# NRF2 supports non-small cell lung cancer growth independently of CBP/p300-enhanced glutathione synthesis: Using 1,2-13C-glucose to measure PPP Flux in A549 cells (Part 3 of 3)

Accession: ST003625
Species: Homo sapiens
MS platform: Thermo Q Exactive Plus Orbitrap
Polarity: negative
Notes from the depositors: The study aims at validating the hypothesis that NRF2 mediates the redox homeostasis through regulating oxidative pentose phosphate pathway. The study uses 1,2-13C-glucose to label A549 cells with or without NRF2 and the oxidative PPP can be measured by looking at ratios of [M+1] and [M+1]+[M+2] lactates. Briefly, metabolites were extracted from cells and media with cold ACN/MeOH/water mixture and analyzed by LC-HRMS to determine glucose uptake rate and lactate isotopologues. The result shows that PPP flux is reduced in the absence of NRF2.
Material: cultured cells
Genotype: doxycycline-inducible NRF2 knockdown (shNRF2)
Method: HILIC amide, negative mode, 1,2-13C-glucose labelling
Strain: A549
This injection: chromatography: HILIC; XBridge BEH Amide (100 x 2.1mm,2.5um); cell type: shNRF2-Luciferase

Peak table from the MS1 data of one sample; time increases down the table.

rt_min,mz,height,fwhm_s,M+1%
4.00,716.822,3.5e5,6,-
4.01,159.991,1.2e6,9,-
4.01,134.942,4.3e5,10,-
4.01,649.878,3.8e5,4,-
4.01,634.859,1.3e6,6,21
4.01,356.940,8.1e5,6,-
4.01,551.901,6.6e5,6,-
4.01,435.952,3.5e5,7,-
4.03,116.062,3.4e5,3,-
4.03,156.984,1.8e6,4,-
4.03,156.999,1.0e6,8,-
4.03,142.969,4.2e5,3,-
4.03,532.925,1.1e6,7,-
4.03,436.946,5.5e5,8,-
4.04,130.086,3.5e6,2,-
4.04,420.933,1.3e6,10,16
4.04,630.902,5.7e5,7,-
4.05,434.948,2.7e6,8,-
4.05,336.971,3.3e6,10,10
4.06,156.985,1.4e6,1,-
4.06,142.981,3.9e5,5,-
4.06,238.994,2.1e6,8,-
4.06,322.955,1.3e6,11,-
4.07,156.927,1.1e6,3,8
4.07,418.974,4.2e5,3,-
4.07,61.017,4.0e6,2,4
4.07,224.978,7.8e5,6,-
4.07,180.033,6.0e5,4,-
4.07,157.055,4.6e5,4,-
4.08,263.097,3.5e5,4,-
4.09,181.028,8.8e5,3,8
4.09,89.023,5.2e6,3,-
4.09,130.086,3.7e6,5,-
4.09,114.935,1.2e6,3,-
4.10,267.091,3.6e5,6,-
4.10,124.006,1.6e6,1,-
4.10,138.039,5.7e5,1,-
4.10,125.017,4.7e5,2,-
4.11,102.055,3.2e6,1,7
4.11,183.078,2.8e6,5,5
4.11,116.024,4.0e5,5,-
4.11,112.984,1.9e6,6,-
4.11,181.071,1.1e6,5,8
4.11,179.037,4.9e5,6,-
4.12,195.033,1.1e6,5,-
4.12,170.042,4.9e5,3,-
4.12,141.010,3.7e5,3,-
4.12,196.036,5.1e5,4,-
4.13,102.055,4.5e6,3,5
4.13,105.018,7.2e5,4,-
4.13,94.979,3.4e5,6,-
4.13,130.086,3.8e6,3,-
4.13,116.933,8.2e5,5,-
4.13,184.058,6.0e5,4,-
4.13,135.970,3.5e5,4,-
4.14,255.233,1.1e6,13,-
4.14,138.039,1.0e6,3,14
4.14,75.008,9.2e5,4,-
4.14,123.901,7.9e5,2,-
4.14,283.264,7.8e5,12,-
4.14,61.987,7.2e5,3,-
4.14,220.007,6.1e5,2,-
4.14,212.004,3.6e5,2,-
4.14,217.003,3.5e5,7,-
4.14,168.989,4.1e6,4,3
4.14,149.045,2.7e6,2,-
4.14,114.935,1.8e6,3,-
4.14,150.048,1.6e6,3,-
4.14,119.016,1.3e6,5,5
4.14,293.049,7.7e5,2,14
4.14,172.957,4.8e5,5,-
4.14,235.981,3.7e5,2,-
4.14,91.030,3.7e6,6,-
4.14,203.017,1.9e6,3,-
4.14,217.033,1.7e6,4,16
4.14,212.979,1.3e6,5,7
4.14,155.001,1.3e6,11,-
4.14,309.023,7.0e5,3,12
4.14,152.055,6.7e5,3,9
4.14,151.051,4.8e5,3,-
4.15,223.020,1.0e6,5,-
4.15,221.030,5.1e5,5,-
4.15,209.004,4.0e5,5,-
4.15,218.991,3.8e5,4,-
4.15,167.020,6.9e5,2,-
4.15,132.066,3.7e5,2,-
4.16,233.007,7.6e5,4,-
4.16,306.981,4.1e5,6,-
4.16,141.071,3.6e5,4,-
4.16,116.071,3.1e6,3,-
4.16,144.972,2.0e6,1,-
4.16,119.016,1.2e6,3,-
4.17,200.032,3.8e5,3,-
4.17,61.017,4.2e6,2,-
4.18,322.955,1.5e6,4,9
4.18,324.914,1.1e6,3,-
4.18,422.891,8.9e5,3,9
4.18,159.991,7.7e5,3,-
4.18,436.906,4.3e6,3,12
4.18,534.884,1.8e6,2,13
4.18,340.927,1.6e6,3,7
4.18,630.902,7.3e5,3,-
4.18,632.861,7.0e5,2,13
4.18,435.952,4.3e5,3,-
4.18,520.868,4.1e5,3,-
4.18,454.919,3.4e5,3,-
4.19,245.043,2.0e6,2,9
4.19,247.050,1.0e6,2,-
4.19,249.056,4.1e5,3,-
4.19,744.854,3.4e5,2,-
4.19,336.971,4.8e6,4,11
4.19,128.958,4.6e6,4,-
4.19,548.899,3.7e6,2,13
4.19,240.952,2.5e6,3,7
4.19,420.933,1.4e6,4,12
4.19,532.925,1.3e6,3,20
4.19,646.877,1.2e6,2,16
4.19,518.909,7.9e5,3,-
4.19,139.975,6.5e5,3,-
4.19,132.945,6.4e5,3,-
4.19,73.028,4.5e5,20,-
4.20,434.948,3.4e6,3,-
4.20,436.946,8.3e5,3,17
4.20,339.933,5.9e5,3,-
4.20,616.887,3.6e5,3,-
4.21,116.071,2.4e6,2,-
4.21,401.944,9.2e5,1,-
4.21,499.921,4.9e5,1,-
4.22,191.973,2.3e6,1,-
4.22,385.970,1.0e6,1,-
4.22,224.978,9.0e5,6,-
4.22,256.985,6.2e5,1,-
4.22,282.006,6.2e5,1,-
4.22,483.947,5.4e5,1,-
4.22,303.967,4.6e5,1,-
4.22,387.928,3.5e5,1,-
4.22,63.961,4.7e6,1,-
4.22,238.994,3.3e6,5,-
4.22,418.974,2.1e6,1,11
4.22,64.969,1.7e6,1,-
4.22,287.993,1.3e6,1,-
4.22,404.959,1.0e6,1,-
4.22,467.973,8.5e5,1,-
4.22,266.032,5.7e5,2,-
4.22,241.010,5.6e5,2,-
4.22,516.951,4.5e5,2,-
4.23,369.996,2.2e6,1,-
4.23,124.006,1.4e6,2,-
4.23,500.977,1.3e6,1,-
4.23,355.980,8.7e5,1,-
4.23,437.983,7.1e5,1,-
4.23,486.962,6.5e5,1,-
4.23,292.966,3.9e5,1,-
4.23,141.070,3.2e6,1,-
4.23,388.985,3.1e6,1,8
4.23,306.982,3.0e6,1,9
4.23,128.003,2.8e6,1,-
4.23,470.988,2.3e6,2,-
4.23,140.960,2.1e6,1,-
4.23,451.999,1.9e6,1,-
4.23,534.002,1.3e6,1,-
4.23,258.003,1.3e6,1,-
4.23,145.964,1.2e6,2,-
4.23,485.023,8.3e5,1,-
4.23,582.980,6.8e5,1,-
4.23,616.005,6.4e5,1,-
4.23,374.969,5.3e5,1,-
4.24,567.006,4.6e6,2,17
4.24,518.028,4.1e6,2,18
4.24,88.039,3.5e6,1,-
4.24,340.006,2.6e6,1,-
4.24,422.009,2.4e6,1,-
4.24,552.991,1.9e6,2,10
4.24,504.013,1.5e6,1,-
4.24,634.994,1.1e6,2,-
4.24,586.015,8.8e5,2,-
4.24,668.019,4.9e5,2,-
4.24,173.033,4.2e5,1,-
4.24,716.997,4.0e5,1,-
4.24,131.949,3.7e5,1,-
4.24,274.015,3.5e5,1,-
4.24,141.020,5.1e6,2,-
4.24,600.031,2.6e6,2,17
4.24,649.010,2.2e6,2,-
4.24,731.012,8.6e5,2,-
4.24,764.038,5.0e5,1,-
4.25,140.963,4.6e6,3,-
4.25,276.992,4.1e6,8,10
4.25,217.032,1.5e6,5,-
4.25,682.035,1.3e6,2,-
4.25,171.027,7.6e5,4,-
4.25,465.051,6.4e5,2,-
4.25,383.048,4.4e5,1,-
4.25,68.781,4.2e5,2,-
4.25,426.982,3.9e5,2,-
4.25,358.995,5.2e6,10,11
4.25,440.998,4.1e6,8,-
4.25,116.971,1.7e6,8,-
4.25,219.042,1.3e6,2,-
4.25,514.030,5.6e5,1,-
4.25,222.914,5.4e5,3,-
4.25,61.338,3.8e5,2,-
4.25,194.988,1.3e6,6,-
4.25,304.855,7.6e5,3,-
4.25,118.968,6.2e5,12,-
4.25,432.027,5.6e5,2,-
4.25,246.059,4.3e5,2,-
4.25,64.452,4.2e5,2,-
4.25,703.028,3.9e5,2,-
4.26,376.060,2.9e6,4,-
4.26,744.066,2.7e6,3,23
4.26,294.057,2.5e6,4,-
4.26,648.046,1.7e6,2,-
4.26,141.007,1.3e6,5,-
4.26,387.005,1.0e6,2,-
4.26,730.050,1.0e6,2,-
4.26,281.073,9.9e5,2,-
4.26,362.045,8.7e5,2,-
4.26,79.450,7.2e5,3,-
4.26,386.785,6.4e5,3,-
4.26,305.000,6.1e5,3,-
4.26,444.048,5.8e5,2,-
4.26,280.042,5.8e5,2,-
4.26,454.997,5.1e5,2,-
4.26,526.050,4.7e5,2,-
4.26,468.706,3.7e5,2,-
4.26,109.985,3.5e5,3,-
4.26,402.037,4.4e6,2,13
4.26,523.001,3.1e6,8,19
4.26,141.008,2.8e6,4,-
4.26,458.063,2.6e6,3,16
4.26,566.044,2.6e6,2,25
4.26,363.077,2.3e6,2,-
4.26,445.079,2.0e6,2,-
4.26,540.066,2.0e6,2,24
4.26,527.082,1.8e6,2,-
4.26,241.080,1.6e6,2,-
4.26,238.031,1.5e6,2,-
4.26,609.086,1.1e6,2,-
4.26,691.089,9.8e5,1,-
4.26,201.076,9.6e5,2,-
4.26,306.018,6.0e5,2,-
4.26,486.046,5.9e5,2,-
4.26,68.781,5.2e5,2,-
4.26,608.055,4.8e5,2,-
4.27,484.040,4.0e6,2,-
4.27,320.034,3.7e6,2,-
4.27,198.038,1.7e6,3,-
4.27,305.038,9.6e5,2,-
4.27,826.068,6.9e5,2,-
4.27,405.087,5.9e5,1,-
4.27,153.027,4.9e5,2,-
4.27,64.452,4.9e5,2,-
4.27,622.070,1.1e6,2,-
4.27,377.064,5.0e5,3,-
4.27,606.008,4.5e5,3,-
4.27,294.982,4.2e5,4,-
4.28,129.004,1.0e6,7,-
4.28,293.012,8.6e5,10,-
4.28,223.127,6.7e5,7,-
4.28,469.355,6.6e5,6,-
4.28,61.227,4.5e6,3,-
4.28,90.046,1.7e6,1,-
4.28,198.049,1.2e6,2,-
4.28,305.047,6.0e5,5,-
4.28,377.075,4.7e5,2,-
4.29,622.082,2.1e6,2,21
4.29,241.092,1.1e6,2,-
4.29,362.056,8.4e5,2,-
4.29,104.024,7.5e5,3,-
4.29,68.781,5.7e5,2,-
4.29,280.053,4.7e5,2,-
4.29,130.061,3.3e6,2,-
4.29,294.068,3.3e6,2,-
4.29,783.027,1.6e6,14,-
4.29,704.083,1.5e6,2,-
4.29,798.045,1.4e6,12,-
4.29,305.194,1.1e6,6,-
4.29,687.008,1.1e6,12,-
4.29,387.271,1.0e6,6,-
4.29,143.023,6.8e5,12,-
4.29,70.450,3.9e5,3,-
4.30,376.072,4.8e6,2,-
4.30,458.077,3.6e6,2,-
4.30,540.080,3.2e6,1,-
4.30,605.005,2.2e6,7,-
4.30,79.450,1.3e6,3,-
4.30,469.002,1.1e6,3,-
4.30,444.059,8.5e5,1,-
4.30,126.995,6.3e5,4,-
4.30,551.449,4.6e5,4,-
4.30,88.562,4.1e5,3,-
4.30,77.893,3.8e5,8,-
4.30,375.015,1.1e6,11,-
4.31,308.031,6.2e5,15,-
4.31,68.781,5.7e5,3,-
4.31,223.031,7.7e5,5,-
4.32,526.988,5.0e5,7,-
4.32,636.043,5.5e5,6,-
4.32,304.851,1.4e6,5,-
4.32,386.781,1.1e6,6,-
4.32,703.028,6.7e5,7,-
4.32,137.759,3.4e5,2,-
4.33,248.999,1.1e6,2,-
4.33,472.037,8.5e5,7,-
4.33,331.002,7.7e5,2,-
4.33,468.702,6.8e5,6,-
4.33,145.013,6.2e5,2,-
4.33,307.028,4.9e6,26,-
4.33,456.017,4.4e6,19,35
4.33,70.338,3.1e6,18,-
4.33,79.450,1.4e6,4,-
4.33,166.995,1.3e6,2,-
4.33,879.045,1.3e6,12,-
4.33,70.337,8.3e5,18,-
4.33,96.757,7.6e5,19,-
4.33,222.912,7.5e5,6,-
4.33,413.006,7.4e5,2,-
4.33,495.009,7.0e5,3,-
4.33,444.985,5.7e5,11,-
4.33,101.023,5.4e5,8,-
4.33,70.450,5.1e5,4,-
4.33,470.015,4.7e5,3,-
4.33,550.615,3.9e5,5,-
4.34,305.005,2.1e6,26,-
4.34,305.000,9.0e5,1,-
4.34,280.979,8.3e5,13,-
4.34,442.002,6.3e5,8,-
4.35,140.963,5.3e6,3,-
4.35,282.057,4.7e6,4,10
4.35,446.063,4.5e6,4,16
4.35,610.070,1.9e6,3,-
4.35,186.038,1.8e6,4,-
4.35,127.003,1.5e6,1,-
4.35,255.233,6.0e5,5,-
4.35,432.047,6.2e5,5,-
4.36,364.060,5.4e6,3,14
4.36,259.091,2.4e6,2,-
4.36,61.226,1.4e6,12,-
4.36,702.027,1.3e6,14,-
4.36,141.006,1.3e6,3,-
4.36,117.018,1.2e6,2,-
4.36,141.029,1.1e6,5,-
4.36,61.338,8.7e5,5,-
4.36,305.047,6.7e5,3,-
4.36,528.066,3.0e6,3,22
4.36,305.041,2.1e6,16,-
4.36,387.052,2.0e6,19,-
4.36,195.050,1.2e6,7,-
4.36,469.064,1.1e6,19,-
4.36,692.073,9.6e5,3,-
4.36,223.031,9.4e5,4,-
4.36,82.002,8.8e5,19,-
4.36,350.045,7.2e5,3,-
4.36,303.008,5.7e5,1,-
4.36,68.781,5.4e5,2,-
4.36,73.028,4.0e5,2,-
4.37,141.032,1.0e6,9,-
4.37,390.034,8.9e5,17,-
4.37,221.004,5.4e5,1,-
4.37,127.046,6.4e5,9,-
4.37,799.047,5.3e5,8,-
4.38,717.044,1.5e6,12,-
4.38,387.047,1.3e6,18,-
4.38,305.038,1.2e6,6,-
4.38,387.273,1.2e6,6,-
4.38,469.358,7.3e5,8,-
4.38,551.453,4.5e5,5,-
4.39,550.989,6.5e5,2,-
4.39,635.041,2.7e6,18,-
4.39,305.195,1.4e6,6,-
4.39,229.080,5.9e5,1,-
4.39,370.011,5.0e5,14,-
4.39,580.059,4.7e6,2,14
4.39,662.062,2.9e6,2,-
4.39,341.109,2.6e6,2,-
4.39,305.009,1.6e6,12,-
4.39,401.130,1.1e6,3,-
4.39,197.057,8.9e5,7,-
4.39,423.113,5.8e5,1,-
4.39,119.034,5.7e5,5,-
4.39,95.980,5.6e5,18,-
4.40,483.133,5.6e5,2,-
4.40,288.008,4.3e5,11,-
4.40,252.046,3.6e6,2,-
4.40,238.031,2.9e6,3,-
4.40,469.002,8.6e5,11,-
4.41,648.047,3.5e6,3,25
4.41,730.050,2.0e6,2,-
4.41,387.006,1.4e6,17,-
4.41,744.066,1.1e6,2,-
4.41,197.006,1.0e6,2,-
4.41,61.338,7.4e5,4,-
4.41,300.992,6.0e5,2,-
4.41,179.037,5.1e5,2,-
4.41,566.043,5.3e6,3,18
4.41,306.019,8.5e5,3,-
4.41,115.002,5.9e5,2,-
4.41,68.781,4.4e5,1,-
4.42,321.037,1.2e6,3,-
